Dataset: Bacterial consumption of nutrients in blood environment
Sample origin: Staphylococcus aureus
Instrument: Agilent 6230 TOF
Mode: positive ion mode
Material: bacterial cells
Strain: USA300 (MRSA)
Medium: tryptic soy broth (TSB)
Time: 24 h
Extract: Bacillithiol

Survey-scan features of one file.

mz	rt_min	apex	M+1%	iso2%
475.304	0.85	1.2e5	-	-
521.346	0.85	9.1e4	34	8
533.345	0.87	3.2e5	43	-
657.372	0.87	1.7e5	39	10
535.358	0.87	1.1e5	33	-
492.329	0.87	7.8e4	33	-
961.586	0.87	6.2e4	64	22
546.342	0.88	2.5e5	-	-
547.356	0.88	1.9e5	32	-
669.373	0.88	1.7e5	38	-
504.330	0.88	1.3e5	33	-
545.346	0.88	8.9e4	-	-
487.307	0.88	6.6e4	37	-
405.252	0.97	3.6e5	-	-
880.545	0.97	2.9e5	62	20
539.324	0.97	1.9e5	49	13
892.544	0.97	1.4e5	74	-
637.313	0.97	5.9e4	-	-
406.261	0.98	9.8e6	36	6
894.560	0.98	2.1e6	65	22
422.255	0.98	6.2e5	32	5
1042.551	0.98	6.0e5	68	25
936.520	0.98	5.0e5	69	24
524.337	0.98	4.2e5	41	9
447.288	0.98	4.2e5	37	-
464.303	0.98	3.5e5	36	-
588.330	0.98	3.4e5	39	9
436.240	0.98	2.6e5	-	-
1084.698	0.98	1.6e5	75	55
776.562	0.98	1.2e5	-	-
618.469	0.98	1.2e5	-	-
531.282	0.98	1.1e5	36	-
420.275	0.98	1.1e5	-	-
1058.684	0.98	9.7e4	77	-
523.330	0.98	7.0e4	-	-
593.408	0.98	5.7e4	-	-
489.319	1.00	2.2e5	31	7
432.308	1.00	1.3e5	37	-
962.538	1.00	1.2e5	72	-
371.323	1.00	1.0e5	25	-
878.564	1.00	9.0e4	69	-
991.683	1.00	5.9e4	77	-
1068.698	1.02	8.4e6	82	35
469.321	1.02	8.7e5	25	-
574.325	1.02	1.6e5	41	-
357.340	1.02	1.3e5	-	-
1067.688	1.02	1.3e5	-	-
288.181	1.02	9.6e4	-	-
579.281	1.02	9.6e4	-	-
1186.772	1.02	5.9e4	90	-
1082.708	1.02	5.6e4	-	-
279.166	1.03	2.6e5	19	-
950.620	1.03	1.7e5	68	-
631.147	1.03	1.1e5	-	-
783.501	1.03	6.9e4	55	-
1151.754	1.03	6.0e4	78	-
250.125	1.05	6.6e6	15	2
663.459	1.05	3.6e6	46	11
912.566	1.05	2.6e6	61	20
721.499	1.05	7.0e5	55	-
723.513	1.05	5.6e5	43	11
266.156	1.05	5.2e5	-	-
680.484	1.05	4.9e5	46	12
792.607	1.05	4.8e5	55	17
709.499	1.05	4.4e5	46	12
928.596	1.05	1.7e5	78	-
170.059	1.05	7.8e4	-	-
609.165	1.05	7.0e4	41	-
706.497	1.05	6.2e4	53	-
704.483	1.05	5.7e4	55	-
393.293	1.07	5.9e5	25	-
1060.685	1.07	4.7e5	69	24
1000.786	1.07	3.3e5	70	26
398.248	1.07	3.2e5	39	-
845.525	1.07	2.7e5	-	-
422.309	1.07	2.7e5	29	-
376.267	1.07	2.7e5	-	-
736.545	1.07	2.1e5	55	17
625.375	1.07	1.7e5	-	-
764.572	1.07	1.1e5	51	17
1038.706	1.07	1.0e5	70	-
773.497	1.07	8.8e4	-	-
505.417	1.07	7.7e4	-	-
449.356	1.07	6.3e4	-	-
338.349	1.08	8.6e5	25	4
282.285	1.08	3.4e5	22	-
223.095	1.08	1.8e5	-	-
944.723	1.08	1.4e5	70	-
477.451	1.08	1.1e5	39	-
217.185	1.08	7.4e4	-	-
199.176	1.08	7.3e4	-	-
812.449	1.08	6.3e4	-	-
269.109	1.08	5.9e4	-	-
415.219	1.10	2.7e6	27	5
432.246	1.10	2.2e6	28	5
1099.637	1.10	6.6e5	73	27
851.399	1.10	5.2e5	52	16
1094.681	1.10	3.8e5	72	27
846.448	1.10	3.7e5	55	18
399.312	1.10	1.0e5	-	-
211.173	1.10	6.9e4	-	-
336.330	1.10	6.8e4	-	-
437.201	1.12	9.7e5	25	5
726.466	1.12	2.6e5	50	13
743.481	1.12	2.3e5	50	-
685.440	1.12	2.2e5	47	-
488.309	1.12	9.6e4	-	-
535.261	1.12	9.5e4	37	-
195.107	1.12	9.3e4	-	-
305.274	1.12	8.3e4	-	-
544.369	1.12	6.6e4	-	-
385.298	1.13	1.8e5	25	-
363.317	1.13	1.0e5	-	-
443.337	1.13	1.0e5	31	-
313.241	1.13	8.7e4	-	-
447.136	1.13	7.3e4	-	-
175.105	1.13	6.5e4	-	-
155.109	1.13	6.4e4	-	-
158.156	1.15	3.8e5	-	-
371.284	1.15	3.1e5	23	-
429.325	1.15	2.2e5	25	-
349.302	1.15	2.0e5	-	-
139.111	1.15	1.4e5	-	-
143.116	1.15	1.4e5	-	-
216.200	1.15	1.2e5	-	-
199.182	1.15	1.2e5	-	-
366.329	1.15	8.6e4	-	-
407.342	1.15	7.4e4	-	-
119.106	1.17	8.6e5	-	-
357.268	1.17	1.9e5	-	-
513.143	1.17	1.6e5	-	-
172.173	1.17	1.5e5	-	-
545.514	1.17	1.5e5	43	10
393.327	1.17	1.2e5	-	-
335.286	1.17	1.0e5	-	-
307.254	1.17	9.0e4	-	-
228.201	1.17	8.4e4	-	-
424.369	1.17	5.9e4	-	-
275.263	1.17	5.8e4	-	-
487.364	1.17	5.4e4	-	-
415.310	1.18	4.1e5	24	-
84.081	1.18	2.6e5	7	-
129.124	1.18	1.5e5	-	-
473.351	1.18	1.5e5	28	-
249.211	1.18	1.4e5	-	-
410.354	1.18	1.3e5	26	-
191.168	1.18	1.3e5	-	-
271.194	1.18	1.2e5	-	-
147.104	1.18	1.1e5	-	-
69.070	1.18	9.0e4	-	-
167.145	1.18	8.9e4	-	-
133.118	1.18	5.8e4	-	-
130.159	1.20	4.6e5	9	-
401.294	1.20	2.6e5	23	-
133.087	1.20	1.2e5	-	-
396.340	1.20	1.1e5	-	-
102.124	1.20	9.6e4	-	-
468.395	1.20	6.5e4	30	-
403.240	1.20	6.1e4	26	-
110.097	1.20	6.0e4	-	-
459.336	1.22	3.3e5	26	-
212.097	1.22	2.1e5	-	-
454.380	1.22	1.4e5	26	-
517.376	1.22	9.8e4	-	-
437.353	1.22	9.5e4	-	-
204.128	1.22	9.3e4	-	-
365.159	1.22	7.7e4	-	-
345.197	1.22	6.3e4	-	-
145.124	1.23	3.9e5	-	-
127.112	1.23	3.0e5	-	-
174.116	1.23	2.3e5	-	-
445.320	1.23	1.7e5	-	-
440.364	1.23	1.1e5	-	-
512.422	1.23	6.9e4	31	-
177.151	1.23	6.8e4	-	-
122.057	1.25	6.6e5	6	-
105.042	1.25	4.7e5	-	-
64.016	1.25	2.7e5	-	-
81.031	1.25	2.5e5	-	-
139.074	1.25	2.1e5	-	-
498.406	1.25	1.9e5	-	-
503.361	1.25	1.7e5	-	-
163.087	1.25	1.2e5	10	-
136.077	1.25	9.1e4	-	-
901.585	1.25	8.7e4	52	-
194.122	1.25	7.6e4	-	-
192.074	1.25	7.0e4	-	-
109.101	1.27	2.2e5	-	-
915.601	1.27	1.7e5	52	17
163.135	1.27	1.5e5	10	-
260.120	1.27	1.2e5	-	-
489.345	1.27	1.1e5	-	-
910.645	1.27	1.1e5	49	-
547.388	1.27	1.1e5	-	-
180.103	1.27	8.6e4	-	-
929.616	1.27	8.6e4	55	19
556.447	1.27	7.6e4	-	-
561.403	1.27	6.1e4	-	-
113.096	1.28	5.6e5	-	-
229.146	1.28	5.1e5	-	-
